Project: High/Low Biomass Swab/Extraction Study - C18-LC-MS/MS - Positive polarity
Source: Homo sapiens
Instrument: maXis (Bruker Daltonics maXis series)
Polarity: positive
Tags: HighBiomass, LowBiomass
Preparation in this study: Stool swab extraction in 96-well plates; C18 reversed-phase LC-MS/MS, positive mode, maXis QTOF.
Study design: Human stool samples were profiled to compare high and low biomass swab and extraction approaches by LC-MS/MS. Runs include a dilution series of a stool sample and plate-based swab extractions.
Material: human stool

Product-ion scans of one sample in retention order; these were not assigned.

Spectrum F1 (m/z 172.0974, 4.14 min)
{"Mz": [172.095,132.005,150.014,163.039,130.046,153.959,154.102,160.065,114.090,127.073,108.967,81.067,137.086,108.089,84.956,99.048,143.834,85.028],
 "ab": [100,76,58,46,42,40,36,36,35,34,32,31,31,30,28,28,28,26]}

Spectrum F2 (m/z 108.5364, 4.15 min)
{"Mz": [86.004,97.029,93.061,105.014,87.004],
 "ab": [100,100,99,91,88]}

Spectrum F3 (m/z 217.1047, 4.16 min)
{"Mz": [217.105,105.032,158.086,123.901,142.108,95.077,204.054,195.045,186.085,207.059,160.995,198.151,183.096,215.024,115.923,170.022,158.056,214.023],
 "ab": [100,47,38,26,26,26,26,25,24,23,22,21,20,20,19,19,18,17]}

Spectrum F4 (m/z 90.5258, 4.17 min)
{"Mz": [79.018,88.023,90.524,81.515,88.773,88.955,88.223,88.148],
 "ab": [100,78,31,19,15,8,4,4]}

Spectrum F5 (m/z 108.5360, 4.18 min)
{"Mz": [87.002,106.035,107.020,78.000,98.028,97.026,98.995],
 "ab": [100,98,85,84,79,75,70]}

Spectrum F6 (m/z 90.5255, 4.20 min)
{"Mz": [88.023,79.018,89.020,90.525,75.516,79.517,81.680,88.158],
 "ab": [100,50,24,24,22,11,9,8]}

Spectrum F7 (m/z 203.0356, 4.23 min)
{"Mz": [180.016,162.009,203.033,144.101,178.999,142.978,151.049,160.024,143.995,99.090,148.984,179.982,88.074,97.992,130.087,84.959,123.113,119.091],
 "ab": [100,99,83,72,65,63,59,57,54,52,52,50,50,50,49,48,45,41]}

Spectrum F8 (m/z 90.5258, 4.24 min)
{"Mz": [88.023,79.017,87.004,80.036],
 "ab": [100,67,17,9]}

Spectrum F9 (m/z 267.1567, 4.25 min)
{"Mz": [267.158,202.080,265.203,97.994,245.085,153.087,250.154,236.044,221.078,206.164,246.067,247.088,197.007,208.094,189.044,165.025,186.123,226.018],
 "ab": [100,38,37,35,35,29,28,26,25,24,24,24,23,23,23,22,21,21]}

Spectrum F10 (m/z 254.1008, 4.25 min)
{"Mz": [172.099,237.204,237.087,212.974,232.024,163.077,213.084,213.014,232.920,97.992,136.960,105.041,189.088,233.076,133.091,189.953,199.165,124.121],
 "ab": [100,82,78,64,63,53,52,51,51,50,50,49,48,46,44,44,43,41]}

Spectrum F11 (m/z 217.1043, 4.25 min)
{"Mz": [217.106,105.032,179.009,204.055,173.082,97.992,168.109,161.997,181.055,195.049,97.103,188.002,185.185,136.928,134.063,121.100,160.992,133.991],
 "ab": [100,42,20,20,18,17,17,16,16,16,15,15,15,14,14,13,13,12]}

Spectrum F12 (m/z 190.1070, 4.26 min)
{"Mz": [130.086,167.979,166.120,190.106,105.037,142.096,80.945,182.995,151.179,166.985,149.954,119.093,159.070,146.046,144.962,126.985,131.953,181.216],
 "ab": [100,77,43,37,32,29,28,28,28,28,27,27,27,26,25,25,25,24]}

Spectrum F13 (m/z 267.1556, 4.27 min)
{"Mz": [267.157,176.122,256.941,121.100,107.090,253.039,236.164,198.960,242.060,251.155,223.990,99.040,172.105,186.107,219.078,226.982,227.048,236.087],
 "ab": [100,23,23,22,21,21,20,20,19,19,18,17,17,16,16,16,16,16]}

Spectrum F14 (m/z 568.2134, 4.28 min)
{"Mz": [337.107,427.926,547.036,469.078,530.813,251.129,252.129,338.117,530.525,510.509,403.989,157.085,456.193,495.863,499.611,476.288,245.073,422.466],
 "ab": [100,44,41,41,40,38,37,36,35,35,33,32,32,31,31,31,30,30]}

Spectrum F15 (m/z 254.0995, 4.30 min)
{"Mz": [254.098,172.096,232.997,206.818,196.104,199.943,226.099,243.026,194.993,207.179,211.797,87.043,229.267,232.123,213.982,163.077,213.014,212.012],
 "ab": [100,74,49,43,40,37,34,31,31,31,30,29,29,29,28,27,27,26]}

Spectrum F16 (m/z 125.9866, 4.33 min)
{"Mz": [84.962,124.051,84.055],
 "ab": [100,37,26]}

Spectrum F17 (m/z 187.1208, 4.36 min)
{"Mz": [187.124,163.115,176.090,153.153,163.946,145.110,181.126,119.978,159.065,109.102,104.073,105.941,171.103,127.089,169.124,105.033,164.120,84.960],
 "ab": [100,49,33,32,29,28,27,27,26,26,23,23,23,22,21,21,19,18]}

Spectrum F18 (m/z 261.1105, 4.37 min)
{"Mz": [261.113,180.015,101.061,236.989,189.061,246.882,167.893,236.051,163.008,186.112,193.043,220.933,142.960,205.109,162.000,233.070,219.959,203.030],
 "ab": [100,12,12,12,11,11,11,11,11,10,10,10,9,9,9,9,9,8]}

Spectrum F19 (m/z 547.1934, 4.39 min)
{"Mz": [337.104,338.105,233.083,339.106,526.510,319.051,166.885,428.054,399.069,321.934,505.289,295.209,448.953,326.125,353.067,179.084,371.184,498.022],
 "ab": [100,15,10,10,8,8,7,7,7,7,7,7,7,6,6,6,6,6]}

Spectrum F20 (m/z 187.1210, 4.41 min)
{"Mz": [187.121,163.115,154.040,159.078,122.069,147.916,105.032,143.041,181.023,104.939,174.085,128.016,146.055,171.121,177.094,167.144,133.040,137.984],
 "ab": [100,75,41,41,36,36,34,32,31,31,31,30,30,29,27,27,26,26]}

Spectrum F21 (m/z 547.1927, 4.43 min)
{"Mz": [337.104,338.109,233.078,377.144,505.744,526.984,310.055,430.476,498.651,214.913,498.491,270.906,457.349,281.042,340.405,310.826,498.194,336.915],
 "ab": [100,44,17,10,9,9,9,9,9,8,8,8,8,8,8,8,8,7]}

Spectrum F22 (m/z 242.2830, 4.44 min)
{"Mz": [242.281,84.089,232.138,230.068,105.071,109.101,129.910,219.193,240.075,122.065,105.030,147.119,155.061,166.949,226.173,197.119,202.139,162.010],
 "ab": [100,17,17,14,13,13,13,12,12,12,12,11,11,11,10,10,10,10]}

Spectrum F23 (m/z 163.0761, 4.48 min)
{"Mz": [163.073,105.034,84.963,149.004,111.050,137.035,152.080,146.999,128.014,121.972,139.979,160.077,156.030,138.126,143.996,152.060,140.058,119.039],
 "ab": [100,86,78,69,68,66,65,62,59,58,57,57,54,49,47,14,12,11]}

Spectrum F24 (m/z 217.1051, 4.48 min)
{"Mz": [217.104,105.033,215.028,177.083,133.931,197.010,151.974,161.995,176.087,158.081,195.047,146.953,198.043,194.942,148.005,169.989,204.051,162.038],
 "ab": [100,46,23,22,20,20,18,17,17,17,17,17,16,15,15,15,15,14]}

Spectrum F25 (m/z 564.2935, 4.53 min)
{"Mz": [337.104,250.179,338.104,251.175,521.326,387.838,247.097,261.050,436.940,326.969,350.215,510.491,150.064,562.669,425.008,339.149,133.104,441.891],
 "ab": [100,40,38,20,16,13,13,13,12,12,12,11,11,11,11,10,10,10]}

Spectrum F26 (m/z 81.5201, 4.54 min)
{"Mz": [79.017],
 "ab": [100]}

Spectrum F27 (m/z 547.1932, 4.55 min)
{"Mz": [337.105,338.108,179.063,433.005,545.397,290.026,413.099,455.710,215.039,442.455,430.283,398.116,235.087,384.010,250.182,340.226,451.877,223.149],
 "ab": [100,48,18,17,17,17,16,16,15,15,14,14,13,13,12,12,12,12]}

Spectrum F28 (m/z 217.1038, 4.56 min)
{"Mz": [217.104,105.034,204.052,195.051,179.005,139.072,123.097,141.001,197.015,186.044,145.983,160.987,183.105,193.004,207.062,144.988,164.969,151.977],
 "ab": [100,47,45,28,24,22,21,21,20,19,17,17,17,17,16,16,16,15]}

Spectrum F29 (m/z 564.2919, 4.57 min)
{"Mz": [337.105,250.177,338.111,339.123,365.147,220.109,561.778,418.113,300.124,366.157,537.808,409.060,435.092,353.089,210.922,359.194,172.100,252.180],
 "ab": [100,41,22,14,13,13,12,12,11,11,11,11,11,10,10,10,9,9]}

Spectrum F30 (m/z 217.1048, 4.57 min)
{"Mz": [217.105,105.032,158.081,184.080,174.091,109.108,135.068,195.048,188.010,204.065,215.020,193.167,106.035,197.010,143.070,88.951,114.092,181.120],
 "ab": [100,40,28,23,22,22,21,19,18,17,17,17,16,15,15,14,14,13]}

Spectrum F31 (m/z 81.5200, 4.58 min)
{"Mz": [79.018],
 "ab": [100]}

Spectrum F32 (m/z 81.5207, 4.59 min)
{"Mz": [79.017,79.517],
 "ab": [100,60]}

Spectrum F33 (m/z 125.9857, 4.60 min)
{"Mz": [88.025,124.041,103.027,123.077,115.060,110.011,115.032,102.022,125.988],
 "ab": [100,88,85,78,69,67,61,51,48]}

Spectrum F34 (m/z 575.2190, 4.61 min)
{"Mz": [337.104,365.135,233.073,179.004,248.847,195.106,325.041,461.039,491.146,564.750,374.035,338.107,388.186,253.986,366.143,404.117,449.534,313.943],
 "ab": [100,73,25,23,20,19,19,19,19,18,17,17,17,17,17,16,16,16]}

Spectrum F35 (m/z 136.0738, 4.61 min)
{"Mz": [136.073,124.053,133.060,128.065,105.853,116.002,117.935,133.173],
 "ab": [100,18,16,12,11,9,7,3]}

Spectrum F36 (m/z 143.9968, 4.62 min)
{"Mz": [84.959,97.993,133.079,122.019,104.012,100.030,143.997,132.017,97.026,111.035,120.978,125.986,88.022,119.961,131.960,85.055,124.968,111.102],
 "ab": [100,46,42,41,34,31,30,29,28,28,25,24,23,22,20,19,18,8]}

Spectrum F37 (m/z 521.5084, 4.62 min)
{"Mz": [507.498,337.103,250.179,428.926,480.475,515.990,498.501,406.053,482.168,337.265,414.150,366.122,105.026,209.046,246.913,469.659,498.780,309.023],
 "ab": [100,63,56,54,54,54,51,50,49,48,47,44,42,42,41,40,40,37]}

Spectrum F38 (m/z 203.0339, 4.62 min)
{"Mz": [123.073,182.012,162.043,100.022,177.081,191.029,198.977,101.948,160.989,155.978,97.994,185.093,130.088,84.960,143.995,185.180,177.960,167.085],
 "ab": [100,88,84,79,79,77,76,74,70,68,67,64,63,62,57,56,52,49]}

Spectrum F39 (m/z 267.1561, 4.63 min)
{"Mz": [267.156,241.053,163.092,171.121,234.179,184.110,178.048,126.064,196.138,257.186,251.158,202.999,221.072,235.162,265.145,186.112,248.039,137.102],
 "ab": [100,69,65,63,62,57,53,51,51,51,50,46,46,46,46,44,44,43]}

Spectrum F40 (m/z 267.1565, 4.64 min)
{"Mz": [267.156,172.095,194.041,101.060,241.013,246.104,249.149,225.078,249.183,100.078,159.083,186.113,142.061,245.055,258.093,195.017,125.981,218.046],
 "ab": [100,36,33,31,30,30,29,27,27,26,26,24,23,23,23,23,22,21]}

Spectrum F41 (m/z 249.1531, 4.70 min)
{"Mz": [136.075,178.975,129.057,83.929,148.030,220.074,121.102,188.091,242.085,191.026,216.938,137.074,223.045,229.969,190.016,181.085,133.065,160.992],
 "ab": [100,79,69,62,56,53,52,52,52,51,47,46,46,46,43,42,40,40]}

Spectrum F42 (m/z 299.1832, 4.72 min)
{"Mz": [299.182,257.243,226.218,253.017,263.232,163.026,225.104,103.075,208.130,283.180,175.033,161.138,192.014,236.102,277.262,95.082,105.032,165.089],
 "ab": [100,24,22,22,21,20,20,19,18,18,18,17,17,17,17,17,16,16]}

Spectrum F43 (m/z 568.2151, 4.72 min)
{"Mz": [337.104,251.128,338.112,370.009,254.106,467.314,329.122,365.132,539.575,278.963,327.814,404.169,453.763,412.004,244.097,258.892,528.484,529.508],
 "ab": [100,38,32,32,26,23,23,23,23,23,22,22,22,21,21,21,21,20]}

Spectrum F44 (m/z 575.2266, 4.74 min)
{"Mz": [365.132,337.103,338.108,337.134,263.167,395.478,357.128,263.121,426.020,205.175,212.139,323.101,523.214,160.014,366.141,312.188,474.203,475.069],
 "ab": [100,62,29,24,23,20,20,19,19,19,18,17,17,17,17,17,17,17]}

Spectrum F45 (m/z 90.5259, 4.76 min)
{"Mz": [88.023,79.018,88.522,90.524,88.294,80.708],
 "ab": [100,55,20,10,8,5]}

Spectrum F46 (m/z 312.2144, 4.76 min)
{"Mz": [221.173,312.215,164.107,149.060,81.021,184.102,109.052,180.043,261.069,258.876,282.066,150.094,255.106,269.883,292.207,300.065,308.102,225.096],
 "ab": [100,76,49,40,37,29,24,23,22,20,20,20,19,19,19,18,18,17]}

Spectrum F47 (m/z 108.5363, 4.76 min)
{"Mz": [95.014,87.006,97.032,98.057,95.028],
 "ab": [100,78,30,20,16]}

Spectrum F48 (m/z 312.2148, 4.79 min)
{"Mz": [149.060,221.182,265.096,237.103,183.067,122.058,211.153,215.024,203.027,266.179,240.155,161.052,271.263,263.084,138.047,182.111,216.964,105.034],
 "ab": [100,94,81,78,77,73,73,72,70,69,68,67,64,63,61,61,61,59]}

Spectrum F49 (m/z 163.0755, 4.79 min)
{"Mz": [163.078,141.065,139.993,108.068,145.033,129.060,143.999,111.050,112.007,105.031,150.079,149.057,84.956,144.990,156.035,118.963,138.022,141.147],
 "ab": [100,60,58,52,52,51,50,49,46,45,45,43,41,38,36,35,35,34]}

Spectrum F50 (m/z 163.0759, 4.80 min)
{"Mz": [139.981,105.035,138.064,163.073,88.023,143.999,141.980,161.082,101.030,110.979,122.014,151.068,129.064,141.067,84.962,152.986,116.970,125.053],
 "ab": [100,87,87,83,63,61,57,55,54,49,49,48,47,47,46,46,39,38]}

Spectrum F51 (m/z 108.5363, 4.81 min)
{"Mz": [106.035,97.030,87.001,88.023,90.904],
 "ab": [100,95,88,82,45]}

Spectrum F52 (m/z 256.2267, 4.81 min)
{"Mz": [256.229,216.059,215.056,234.066,139.051,149.123,204.051,239.155,246.104,141.093,203.090,97.066,117.091,97.097,125.137,211.173,105.067,237.035],
 "ab": [100,54,53,51,43,43,43,43,40,39,39,38,37,36,36,34,33,32]}

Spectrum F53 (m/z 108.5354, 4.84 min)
{"Mz": [97.992,97.032,100.110],
 "ab": [100,96,45]}

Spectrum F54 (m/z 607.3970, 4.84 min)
{"Mz": [585.510,469.388,407.096,365.148,382.029,349.006,389.103,390.096,584.567,337.978,338.106,405.169,457.511,258.959,564.528,172.097,267.052,304.997],
 "ab": [100,93,92,85,80,79,75,75,75,74,74,72,71,70,68,67,66,66]}

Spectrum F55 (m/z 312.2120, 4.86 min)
{"Mz": [149.060,230.074,105.071,126.100,101.057,220.177,221.166,239.971,247.091,253.147,282.093,288.092,201.001,285.074,295.222,277.719,243.141,277.974],
 "ab": [100,34,30,28,25,25,25,25,25,25,25,24,23,23,22,22,22,22]}

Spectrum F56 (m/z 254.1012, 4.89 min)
{"Mz": [254.101,172.097,153.133,233.127,88.051,173.101,196.104,97.025,163.044,245.170,163.077,249.039,167.105,240.054,177.134,193.156,233.076,239.131],
 "ab": [100,56,48,45,42,41,40,39,39,34,34,32,30,29,29,29,29,29]}

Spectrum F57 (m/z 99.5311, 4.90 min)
{"Mz": [89.041,97.031,96.952,79.019,88.023,84.022,98.004,96.011,97.105],
 "ab": [100,95,86,82,69,58,53,50,38]}

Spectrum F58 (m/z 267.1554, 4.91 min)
{"Mz": [267.159,255.925,172.095,255.106,245.995,155.076,112.954,226.024,181.117,219.152,225.081,101.059,256.027,256.932,219.037,173.153,198.870,249.130],
 "ab": [100,26,25,25,24,20,20,19,18,17,16,16,16,16,15,14,14,13]}

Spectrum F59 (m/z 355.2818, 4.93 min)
{"Mz": [355.278,216.066,317.097,160.986,309.146,325.138,84.059,222.959,188.091,259.013,335.992,197.012,332.061,309.009,296.207,300.210,343.114,190.930],
 "ab": [100,40,37,35,35,35,34,34,33,33,33,33,32,31,31,31,31,30]}

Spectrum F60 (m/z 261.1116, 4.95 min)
{"Mz": [118.970,221.048,132.900,160.997,180.016,205.072,239.078,136.923,97.988,245.138,225.069,243.054,214.972,245.207,225.042,245.160,208.144,242.930],
 "ab": [100,84,82,82,82,81,77,73,64,61,59,59,57,45,42,38,36,36]}

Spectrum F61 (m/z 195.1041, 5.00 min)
{"Mz": [136.070,176.050,153.042,172.053,94.073,110.007,137.080,192.016,172.095,171.977,110.987,125.059,153.946,98.985,140.999,152.947,154.085,169.028],
 "ab": [100,48,38,38,36,34,34,34,34,32,32,30,27,27,26,26,26,24]}

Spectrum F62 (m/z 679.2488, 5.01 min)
{"Mz": [365.138,337.104,366.139,338.104,195.087,511.578,365.194,511.542,620.486,172.095,502.998,528.813,467.013,623.243,374.124,523.901,367.139,371.050],
 "ab": [100,49,35,17,11,10,9,9,9,9,9,9,9,9,8,8,8,8]}

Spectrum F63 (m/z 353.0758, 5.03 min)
{"Mz": [105.037,295.154,241.016,187.081,136.075,186.068,248.086,206.924,187.119,219.037,305.108,181.120,331.224,241.043,249.045,290.910,285.069,293.959],
 "ab": [100,57,55,54,53,52,50,49,47,46,46,45,45,42,42,41,40,39]}

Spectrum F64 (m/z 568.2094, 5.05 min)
{"Mz": [337.106,338.110,395.115,510.567,507.181,172.103,254.099,275.137,411.097,386.472,545.136,397.137,253.995,159.035,407.690,482.006,257.075,191.064],
 "ab": [100,42,39,37,37,34,34,34,33,33,32,31,29,28,28,28,27,27]}

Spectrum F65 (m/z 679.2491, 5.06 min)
{"Mz": [365.135,337.103,366.140,564.864,338.112,661.358,365.186,249.136,365.218,267.098,171.113,339.094,535.994,213.087,423.345,499.340,543.958,557.597],
 "ab": [100,55,23,8,8,7,7,7,7,7,7,7,7,6,6,6,6,6]}

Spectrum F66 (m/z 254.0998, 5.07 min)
{"Mz": [172.099,254.100,133.064,199.176,196.105,87.045,99.078,203.028,196.077,194.085,187.117,105.031,195.040,163.074,214.005,239.143,213.924,193.997],
 "ab": [100,34,31,23,20,20,20,19,18,18,17,17,17,17,15,15,14,14]}

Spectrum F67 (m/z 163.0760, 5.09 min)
{"Mz": [163.079,105.033,121.972,151.064,116.003,153.050,84.965,143.997,144.959,125.984,104.010,139.983,126.131],
 "ab": [100,66,55,50,48,46,34,31,30,27,22,14,11]}

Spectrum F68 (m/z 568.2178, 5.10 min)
{"Mz": [337.103,255.131,172.098,501.164,400.091,231.092,270.040,537.690,185.050,534.320,295.089,198.148,234.088,178.996,254.101,557.339,564.846,222.111],
 "ab": [100,29,24,24,22,21,21,20,19,19,19,19,19,18,18,18,18,18]}

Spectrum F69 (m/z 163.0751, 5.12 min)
{"Mz": [105.032,163.073,139.983,97.017,104.010,121.973,136.085,143.989,126.095,106.033,135.078,86.952],
 "ab": [100,62,48,42,40,38,33,33,30,27,26,25]}

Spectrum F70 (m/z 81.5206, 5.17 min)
{"Mz": [79.019],
 "ab": [100]}

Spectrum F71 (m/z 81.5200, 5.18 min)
{"Mz": [79.524,79.014],
 "ab": [100,92]}

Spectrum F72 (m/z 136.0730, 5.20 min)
{"Mz": [136.072,118.954,79.018,107.092,131.086,109.959],
 "ab": [100,28,25,19,14,7]}

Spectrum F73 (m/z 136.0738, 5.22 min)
{"Mz": [136.072,113.041,124.059,126.024,101.027,115.011,116.992,118.950,129.143],
 "ab": [100,36,36,31,28,27,26,20,8]}

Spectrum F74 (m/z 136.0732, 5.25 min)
{"Mz": [136.074,113.037,91.058,109.073,110.870,84.888],
 "ab": [100,29,22,12,9,5]}
